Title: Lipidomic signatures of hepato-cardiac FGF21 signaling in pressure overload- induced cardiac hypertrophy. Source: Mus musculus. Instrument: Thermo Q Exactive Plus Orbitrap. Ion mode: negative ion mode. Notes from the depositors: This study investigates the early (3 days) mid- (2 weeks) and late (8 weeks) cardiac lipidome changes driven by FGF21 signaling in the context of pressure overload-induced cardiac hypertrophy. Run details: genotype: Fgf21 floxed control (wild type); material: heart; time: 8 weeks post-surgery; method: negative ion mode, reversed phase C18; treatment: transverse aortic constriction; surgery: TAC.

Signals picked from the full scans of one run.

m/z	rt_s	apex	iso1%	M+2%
244.8969	308	3.8e5	-	-
336.8562	308	2.9e5	-	-
245.8242	308	2.4e5	-	-
242.8232	308	2.2e5	-	-
333.8565	308	2.1e5	-	-
248.8256	308	2.1e5	-	-
258.9007	308	2.0e5	-	-
198.8635	308	1.5e5	-	-
198.9034	308	1.5e5	-	-
216.8531	308	1.3e5	-	-
183.9161	308	1.1e5	-	-
212.9101	308	9.7e4	-	-
840.6221	308	9.6e4	-	-
405.0172	308	8.9e4	-	-
202.8563	308	8.4e4	-	-
227.9065	308	8.2e4	-	-
215.8453	308	7.2e4	-	-
247.8921	308	6.7e4	-	-
423.0078	308	6.5e4	-	-
403.0214	308	6.5e4	-	-
158.0810	309	3.8e5	-	-
240.8249	309	3.6e5	-	-
201.8581	309	3.5e5	-	-
334.8554	309	1.9e5	-	-
243.9056	309	1.8e5	-	-
330.8574	309	1.6e5	-	-
338.8578	309	1.4e5	-	-
335.8565	309	1.2e5	-	-
217.8775	309	1.2e5	-	-
283.0012	309	9.8e4	-	-
818.5135	309	8.6e4	-	-
304.8659	309	7.6e4	-	-
789.5284	309	7.5e4	-	-
308.9979	309	6.3e4	-	-
829.5231	309	6.1e4	-	-
765.5771	310	1.8e5	46	-
166.0861	310	9.1e4	-	-
212.9971	310	6.5e4	-	-
274.8959	310	6.3e4	-	-
895.5352	311	1.1e5	59	-
878.5925	311	1.0e5	69	-
860.5905	312	3.4e5	-	-
839.6191	312	1.5e5	-	-
832.5503	312	1.4e5	44	-
178.8574	312	1.3e5	-	-
808.5142	312	9.8e4	-	-
924.5773	312	9.1e4	-	-
1271.7479	312	8.2e4	55	-
356.9992	312	7.9e4	-	-
243.9528	312	7.0e4	-	-
159.0551	312	6.8e4	-	-
182.9864	312	6.8e4	-	-
809.5541	312	6.7e4	-	-
315.0076	312	6.5e4	-	-
230.9877	312	6.2e4	-	-
505.0113	312	6.1e4	-	-
332.8558	313	1.3e5	-	-
777.4725	313	1.3e5	-	-
791.5067	313	7.1e4	-	-
194.9877	313	7.0e4	-	-
247.8237	313	6.9e4	-	-
327.0076	313	6.1e4	-	-
176.8577	313	6.0e4	-	-
769.5029	314	3.8e5	49	17
421.0120	314	6.3e4	-	-
210.8474	314	2.0e5	-	-
207.8776	314	1.4e5	-	-
854.4952	314	1.4e5	56	-
211.8492	314	1.1e5	-	-
204.8780	314	1.0e5	-	-
201.8790	314	9.6e4	-	-
205.8769	314	8.5e4	-	-
495.0281	314	5.9e4	-	-
177.8588	315	3.4e5	-	-
174.8597	315	3.3e5	-	-
764.5241	315	2.2e5	53	-
179.8590	315	2.1e5	-	-
920.4393	315	1.9e5	60	-
176.8582	315	1.6e5	-	-
209.8489	315	1.6e5	-	-
206.8499	315	1.6e5	-	-
179.8559	315	1.3e5	-	-
808.5509	315	1.2e5	-	-
884.4396	315	1.0e5	-	-
437.0236	315	8.5e4	-	-
501.0361	315	7.9e4	-	-
701.5847	315	7.1e4	-	-
184.8575	315	6.8e4	-	-
998.3949	315	6.4e4	-	-
175.0865	315	5.9e4	-	-
317.0065	315	5.8e4	-	-
417.0173	315	5.8e4	-	-
961.3891	316	3.2e5	-	-
178.8576	316	2.8e5	-	-
958.3899	316	2.6e5	48	68
934.4396	316	2.4e5	-	-
725.6417	316	2.0e5	41	-
182.8604	316	1.8e5	-	-
902.4283	316	1.4e5	72	-
214.8506	316	1.3e5	-	-
180.8548	316	1.1e5	-	-
161.9123	316	9.2e4	-	-
214.8456	316	8.7e4	-	-
181.8561	316	8.6e4	-	-
762.5087	316	7.1e4	-	-
203.8773	316	6.9e4	-	-
293.1771	316	6.3e4	-	-
195.0065	316	6.1e4	-	-
483.0452	316	6.1e4	-	-
539.0350	316	5.9e4	-	-
212.8485	317	3.0e5	-	-
210.8478	317	2.0e5	-	-
182.8554	317	1.6e5	-	-
208.8483	317	9.3e4	-	-
815.5621	317	8.2e4	-	-
463.0224	317	7.5e4	-	-
220.9836	317	6.9e4	-	-
211.8460	317	6.8e4	-	-
363.0092	317	6.1e4	-	-
563.0332	317	5.8e4	-	-
279.1714	318	9.6e4	-	-
349.0132	318	9.0e4	-	-
841.5360	318	8.8e4	-	-
150.8882	318	8.0e4	-	-
509.0438	318	7.7e4	-	-
236.9952	318	7.1e4	-	-
840.5321	318	7.1e4	-	-
169.0069	318	6.7e4	-	-
605.0254	318	6.4e4	-	-
224.9950	318	5.8e4	-	-
867.5511	319	9.9e4	59	-
245.0040	319	8.6e4	-	-
487.0206	319	7.3e4	-	-
625.0497	319	6.2e4	-	-
744.4982	319	1.6e5	-	-
795.5184	319	1.5e5	45	-
746.6147	319	1.3e5	-	-
827.5547	319	1.1e5	-	-
999.4906	319	1.0e5	-	-
964.5386	319	9.1e4	75	-
998.4907	319	8.0e4	-	-
455.0143	319	6.9e4	-	-
832.5141	319	6.3e4	-	-
946.4544	319	5.8e4	-	-
515.0148	320	6.3e4	-	-
563.0161	320	5.9e4	-	-
164.9956	321	6.3e4	-	-
219.0043	321	6.3e4	-	-
603.0474	321	6.1e4	-	-
834.5664	322	1.4e5	-	-
368.9994	322	7.2e4	-	-
158.0810	323	3.9e5	-	-
859.5350	323	3.0e5	56	-
200.8503	323	9.3e4	-	-
229.0088	323	8.5e4	-	-
686.4772	323	8.1e4	-	-
547.0212	323	7.8e4	-	-
485.0246	323	7.6e4	-	-
248.8256	324	1.7e5	-	-
497.0244	324	9.3e4	-	-
383.0153	324	7.8e4	-	-
202.8563	324	7.5e4	-	-
307.0020	324	7.4e4	-	-
240.8249	325	3.0e5	-	-
245.8945	325	2.3e5	-	-
244.8969	325	2.1e5	-	-
242.8232	325	1.8e5	-	-
892.5469	325	1.4e5	51	-
835.5695	325	8.2e4	-	-
784.5138	325	6.7e4	-	-
274.8958	325	6.5e4	-	-
199.8501	326	3.9e5	-	-
845.4282	326	3.0e5	49	23
778.5694	326	2.9e5	34	-
336.8561	326	2.9e5	-	-
844.5958	326	2.5e5	-	-
258.9007	326	2.0e5	-	-
243.9056	326	1.8e5	-	-
198.8635	326	1.5e5	-	-
216.8530	326	1.3e5	-	-
243.9528	326	1.1e5	-	-
332.8558	326	9.2e4	-	-
198.9033	326	8.3e4	-	-
795.5595	326	8.2e4	-	-
337.0297	326	8.1e4	-	-
240.9111	326	7.6e4	-	-
297.1465	326	7.3e4	-	-
309.1744	326	6.7e4	-	-
217.8775	326	6.5e4	-	-
319.0023	326	8.7e4	-	-
923.3848	326	7.3e4	-	-
813.4905	326	6.4e4	-	-
567.0281	326	6.3e4	-	-
776.5240	327	1.5e5	64	-
848.4269	328	9.8e4	-	-
866.5918	328	9.3e4	38	-
657.0563	328	5.9e4	-	-
790.5397	329	3.7e5	43	14
823.6247	329	7.5e4	-	-
332.9982	329	5.9e4	-	-
